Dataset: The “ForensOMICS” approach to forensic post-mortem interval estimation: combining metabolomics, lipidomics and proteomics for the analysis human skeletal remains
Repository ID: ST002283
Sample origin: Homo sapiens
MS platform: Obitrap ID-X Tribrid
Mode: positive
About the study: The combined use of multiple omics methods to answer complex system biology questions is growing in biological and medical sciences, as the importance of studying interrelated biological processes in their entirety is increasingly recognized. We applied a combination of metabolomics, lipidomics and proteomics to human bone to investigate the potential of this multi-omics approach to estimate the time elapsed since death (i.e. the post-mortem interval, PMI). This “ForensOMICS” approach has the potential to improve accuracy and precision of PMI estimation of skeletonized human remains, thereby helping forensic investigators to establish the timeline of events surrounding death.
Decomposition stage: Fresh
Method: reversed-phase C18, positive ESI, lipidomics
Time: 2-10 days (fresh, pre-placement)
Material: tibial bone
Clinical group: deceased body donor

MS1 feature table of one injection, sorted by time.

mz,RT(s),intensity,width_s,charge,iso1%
566.479,401,8.8e5,3,-,-
690.997,401,8.8e5,8,-,-
439.383,401,8.7e5,14,-,-
775.485,401,8.0e5,19,-,-
536.404,401,7.7e5,11,-,-
673.496,401,7.5e5,10,-,-
628.464,401,7.2e5,14,-,-
766.619,401,6.3e5,28,-,-
612.505,401,6.3e5,3,-,-
635.525,401,1.4e6,5,1,42
665.797,401,6.1e5,27,3,187
964.711,402,2.5e6,2,-,-
958.733,402,2.4e6,7,-,-
592.420,402,2.4e6,15,-,-
1184.845,402,1.8e6,8,-,-
817.645,402,1.8e6,5,1,45
923.638,402,1.4e6,14,-,-
778.620,402,1.4e6,24,-,-
780.552,402,1.3e6,6,1,63
651.122,402,1.3e6,27,-,-
940.694,402,1.2e6,16,-,-
593.089,402,1.2e6,20,-,-
968.167,402,1.1e6,4,-,-
616.960,402,9.8e5,5,-,-
924.705,402,9.2e5,18,-,-
747.566,402,9.1e5,20,-,-
929.746,402,8.1e5,27,-,-
1020.809,402,8.0e5,14,-,-
1126.831,402,7.8e5,17,-,-
1000.798,402,7.4e5,13,-,-
621.394,402,7.1e5,7,-,-
1050.852,402,7.1e5,16,-,-
753.973,402,7.0e5,5,-,-
508.326,402,5.7e5,16,-,-
900.710,402,5.4e5,5,-,-
569.069,403,6.2e5,7,-,-
1024.800,404,5.7e5,6,-,-
510.489,406,2.4e6,6,1,39
717.591,406,1.1e6,7,1,48
784.585,407,2.5e6,15,1,59
492.479,407,2.3e6,6,1,39
548.728,408,2.1e6,44,-,-
592.754,408,1.6e6,40,-,-
959.729,408,1.2e6,18,-,-
1022.823,408,8.1e5,15,-,-
937.673,408,7.4e5,26,-,-
969.813,408,7.1e5,12,-,-
782.614,408,6.4e5,11,1,57
702.501,408,5.4e5,4,-,-
828.684,408,6.2e5,10,-,-
727.573,409,1.3e6,6,-,-
803.600,409,1.6e6,8,-,-
968.807,409,1.6e6,10,-,-
568.401,409,1.4e6,22,-,-
700.571,409,1.3e6,4,1,44
583.411,409,8.8e5,8,-,-
523.002,409,6.6e5,28,-,-
975.712,409,6.6e5,21,-,-
552.352,409,6.3e5,20,-,-
1170.857,409,6.1e5,6,-,-
827.680,410,2.4e6,9,-,-
586.439,410,1.5e6,3,-,-
994.824,410,1.2e6,14,1,56
888.692,410,1.2e6,13,1,59
631.496,410,1.1e6,5,-,-
878.708,410,9.8e5,10,1,83
859.104,410,5.8e5,21,-,-
508.661,411,6.5e5,11,-,-
627.103,412,5.4e5,23,-,-
469.362,413,9.1e5,60,2,44
854.667,413,5.5e5,4,-,-
518.494,413,2.3e6,5,1,44
666.132,413,8.9e5,6,-,-
572.433,414,1.9e6,25,-,-
720.554,414,1.7e6,6,1,44
554.060,414,1.0e6,15,3,53
698.557,414,9.8e5,7,-,-
622.440,414,9.3e5,5,-,-
558.486,414,7.6e5,6,-,-
624.958,414,6.8e5,26,-,-
583.745,414,5.6e5,4,-,-
538.011,414,5.5e5,5,-,-
483.377,415,1.9e6,17,-,-
525.044,415,8.8e5,5,-,-
363.311,415,6.9e5,12,-,-
963.689,415,6.4e5,15,-,-
820.667,415,6.2e5,28,-,-
519.043,415,1.3e6,8,-,-
945.748,415,8.2e5,4,-,-
508.326,416,7.8e5,15,-,-
665.922,416,5.6e5,29,-,-
787.605,417,1.2e6,7,-,-
636.781,417,1.2e6,23,-,-
651.456,417,9.0e5,3,-,-
612.761,417,8.3e5,32,-,-
739.574,417,7.8e5,5,-,-
666.467,417,7.6e5,13,-,-
731.961,417,6.7e5,9,-,-
596.510,417,6.7e5,22,-,-
709.947,417,6.6e5,8,-,-
641.778,417,6.5e5,3,-,-
862.714,417,5.9e5,3,-,-
629.470,417,5.4e5,4,-,-
656.531,417,5.3e5,10,-,-
746.566,417,2.5e6,7,1,39
537.677,417,8.9e5,4,-,-
452.395,417,8.4e5,16,-,-
757.036,417,7.9e5,38,-,-
708.512,417,7.5e5,21,-,-
1038.778,417,6.9e5,13,-,-
408.369,417,6.8e5,6,-,-
466.411,417,6.6e5,8,-,-
635.525,417,5.4e5,6,-,-
766.576,418,1.1e6,5,1,59
627.437,418,6.3e5,7,-,-
735.023,418,6.2e5,22,-,-
1020.811,418,5.4e5,3,-,-
999.289,420,8.6e5,5,1,74
998.289,420,8.0e5,5,-,-
680.807,421,7.8e5,14,-,-
519.712,422,5.8e5,14,-,-
504.368,422,5.6e5,6,-,-
539.385,423,1.3e6,2,-,-
583.076,423,1.1e6,6,-,-
524.709,423,1.0e6,13,-,-
813.622,423,8.6e5,12,-,-
506.394,423,6.1e5,10,-,-
652.552,424,6.2e5,8,-,-
637.116,424,6.1e5,14,-,-
613.096,424,5.4e5,5,-,-
835.686,425,7.7e5,30,-,-
656.532,425,6.2e5,5,-,-
526.396,425,5.8e5,10,-,-
673.497,425,5.3e5,6,-,-
743.608,425,5.5e5,3,-,-
1038.775,426,5.6e5,3,-,-
942.708,426,1.5e6,11,-,-
834.682,426,1.4e6,13,-,-
910.124,426,6.1e5,21,-,-
999.710,426,5.8e5,6,-,-
768.592,427,2.6e6,9,1,42
957.700,427,1.5e6,18,-,-
718.575,427,1.3e6,9,-,-
928.738,427,1.3e6,10,1,56
944.722,427,1.1e6,3,-,-
1022.784,427,1.1e6,13,-,-
856.684,427,9.6e5,9,-,-
984.722,427,9.2e5,6,-,-
901.713,427,7.0e5,9,-,-
804.603,427,5.6e5,8,-,-
758.569,427,5.6e5,4,-,-
756.598,428,6.6e5,9,-,-
829.658,428,5.7e5,5,-,-
883.705,429,1.9e6,8,-,-
670.526,429,1.4e6,7,1,41
708.577,429,9.6e5,7,1,52
984.746,429,9.5e5,7,-,-
761.551,429,5.7e5,10,-,-
661.538,429,5.4e5,3,-,-
806.651,429,2.2e6,15,1,64
976.744,429,2.2e6,9,1,82
784.629,429,2.0e6,9,-,-
880.686,429,1.2e6,10,-,-
1010.820,429,1.1e6,12,-,-
675.480,429,7.8e5,5,-,-
994.753,430,2.7e6,10,-,-
840.691,430,2.4e6,8,-,-
836.660,430,2.2e6,9,-,-
1038.817,430,2.2e6,9,-,-
794.611,430,1.6e6,9,1,53
869.723,430,1.4e6,8,1,51
743.579,430,1.3e6,6,-,-
783.617,430,1.1e6,9,-,-
672.578,430,1.1e6,7,1,61
942.744,430,1.1e6,6,-,-
854.669,430,1.0e6,11,-,-
1003.760,430,9.5e5,10,-,-
787.570,430,9.0e5,5,-,-
1024.798,430,9.0e5,10,-,-
752.603,430,8.1e5,11,-,-
1023.789,430,7.9e5,12,-,-
1170.857,430,7.5e5,17,-,-
846.648,430,7.5e5,7,-,-
677.533,430,6.8e5,4,-,-
897.752,430,5.8e5,5,-,-
757.601,430,5.7e5,6,-,-
924.781,430,5.6e5,8,-,-
724.572,430,1.4e6,9,1,50
1001.729,430,1.0e6,7,-,-
826.639,430,1.0e6,8,1,63
1020.769,430,1.0e6,10,1,62
750.588,430,9.5e5,9,-,-
772.584,430,8.7e5,3,-,-
886.722,430,8.5e5,11,-,-
845.648,430,6.4e5,8,-,-
1010.749,430,6.2e5,6,1,90
1000.739,430,6.0e5,9,-,-
523.376,431,7.0e5,4,-,-
810.645,431,2.5e6,11,-,-
950.727,431,2.5e6,9,-,-
